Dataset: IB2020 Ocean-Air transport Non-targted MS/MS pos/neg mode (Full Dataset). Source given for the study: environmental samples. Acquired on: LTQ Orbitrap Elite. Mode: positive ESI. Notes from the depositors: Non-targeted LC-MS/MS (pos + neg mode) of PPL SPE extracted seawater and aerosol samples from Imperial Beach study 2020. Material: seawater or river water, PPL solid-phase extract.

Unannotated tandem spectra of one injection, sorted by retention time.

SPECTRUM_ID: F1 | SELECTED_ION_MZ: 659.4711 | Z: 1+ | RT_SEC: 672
659.4681 100
END

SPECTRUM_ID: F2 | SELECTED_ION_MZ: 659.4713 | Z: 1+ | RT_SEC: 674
658.4608 11; 659.4697 100
END

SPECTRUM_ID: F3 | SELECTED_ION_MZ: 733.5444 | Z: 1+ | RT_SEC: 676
733.5406 100; 733.7028 3
END

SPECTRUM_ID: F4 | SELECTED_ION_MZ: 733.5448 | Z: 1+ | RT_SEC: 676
733.5406 100; 733.7026 3
END

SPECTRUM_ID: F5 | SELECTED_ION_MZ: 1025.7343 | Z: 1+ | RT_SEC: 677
1025.7268 100; 1025.9060 5;
1025.9945 4
END

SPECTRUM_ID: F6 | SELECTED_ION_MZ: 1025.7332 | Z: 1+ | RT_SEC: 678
1025.7281 100; 1025.9083 5;
1025.9955 4
END

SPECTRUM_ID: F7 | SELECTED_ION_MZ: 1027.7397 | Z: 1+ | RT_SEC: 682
120.1108 1; 123.1021 1;
128.0911 2; 169.1946 2;
296.7312 1; 532.0480 2;
658.5602 2; 692.4924 1;
802.6201 2; 1027.7340 100
END

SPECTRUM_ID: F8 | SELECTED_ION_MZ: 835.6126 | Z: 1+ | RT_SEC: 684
90.9434 1; 164.9489 1;
193.2367 1; 195.8318 1;
197.2167 1; 197.8242 1;
203.8226 1; 682.0212 1;
786.0517 1; 835.6082 100
END

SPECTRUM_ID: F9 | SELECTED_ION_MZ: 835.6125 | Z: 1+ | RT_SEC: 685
230.1452 1; 254.2497 1;
345.7887 1; 349.9730 1;
377.9871 1; 383.2355 1;
504.2371 1; 665.9434 1;
782.3746 1; 835.6075 100
END

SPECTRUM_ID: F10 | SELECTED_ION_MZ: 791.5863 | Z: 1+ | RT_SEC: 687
116.9615 1; 275.7146 1;
286.9486 1; 384.1141 1;
385.4044 1; 516.7524 1;
575.6585 1; 618.3862 1;
672.4052 1; 791.5825 100
END

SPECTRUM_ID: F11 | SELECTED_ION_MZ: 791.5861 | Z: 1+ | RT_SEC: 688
83.0987 1; 132.1196 1;
147.0274 1; 149.9895 1;
175.8584 1; 528.5167 1;
791.5815 100
END

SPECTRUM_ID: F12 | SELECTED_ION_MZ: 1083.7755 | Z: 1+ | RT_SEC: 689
69.9591 1; 114.9538 1;
177.9466 1; 182.8400 1;
197.8332 1; 206.8009 1;
438.6943 1; 961.7976 1;
1075.9471 1; 1083.7687 100
END

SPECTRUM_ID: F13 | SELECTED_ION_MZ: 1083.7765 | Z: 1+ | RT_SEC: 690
420.7267 1; 1083.7694 100
END

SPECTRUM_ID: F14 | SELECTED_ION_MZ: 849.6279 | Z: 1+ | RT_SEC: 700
60.9265 1; 68.8893 1;
90.9292 1; 125.8656 1;
170.1071 1; 244.1828 1;
398.9077 1; 403.6558 1;
673.1798 1; 849.6237 100
END

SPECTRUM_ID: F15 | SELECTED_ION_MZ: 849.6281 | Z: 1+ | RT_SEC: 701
131.0522 1; 204.8748 1;
233.7705 1; 296.8049 1;
369.1223 1; 383.0467 1;
507.8726 1; 541.3700 1;
812.3270 1; 849.6232 100
END

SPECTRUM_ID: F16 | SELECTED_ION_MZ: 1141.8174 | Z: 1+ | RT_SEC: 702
155.0098 1; 166.8448 2;
446.4555 1; 456.6878 1;
459.7213 1; 504.6982 1;
829.2631 2; 843.9500 1;
1093.7927 1; 1141.8104 100
END

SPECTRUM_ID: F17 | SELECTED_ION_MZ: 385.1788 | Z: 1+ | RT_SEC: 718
383.9969 1; 384.3155 13;
385.1775 100; 385.2531 6;
385.2905 78
END

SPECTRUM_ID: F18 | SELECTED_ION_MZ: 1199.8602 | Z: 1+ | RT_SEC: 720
56.9281 3; 237.8689 5;
286.2493 3; 390.6600 3;
406.7705 3; 712.1765 3;
762.6956 3; 1036.8845 3;
1099.2666 3; 1199.8521 100
END

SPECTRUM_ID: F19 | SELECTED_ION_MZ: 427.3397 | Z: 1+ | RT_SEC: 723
149.0956 1; 427.3384 100
END

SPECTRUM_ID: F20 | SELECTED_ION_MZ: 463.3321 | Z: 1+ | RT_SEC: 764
239.0807 14; 251.0806 46;
350.1977 86; 351.2053 100;
352.2092 2; 363.2054 13;
364.2086 15; 445.3196 3;
463.3353 58
END

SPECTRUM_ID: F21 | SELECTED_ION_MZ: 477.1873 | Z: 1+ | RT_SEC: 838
395.1300 5; 411.1278 13;
413.1415 9; 431.1532 49;
436.1558 3; 449.1638 100;
454.1693 20; 472.1800 15;
477.1833 4
END

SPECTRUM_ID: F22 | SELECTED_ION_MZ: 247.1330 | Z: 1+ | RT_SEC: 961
173.0954 10; 173.1316 8;
187.1111 13; 187.1474 14;
201.1268 12; 219.1364 9;
229.0848 11; 229.1212 17;
229.1574 11; 247.1302 100
END
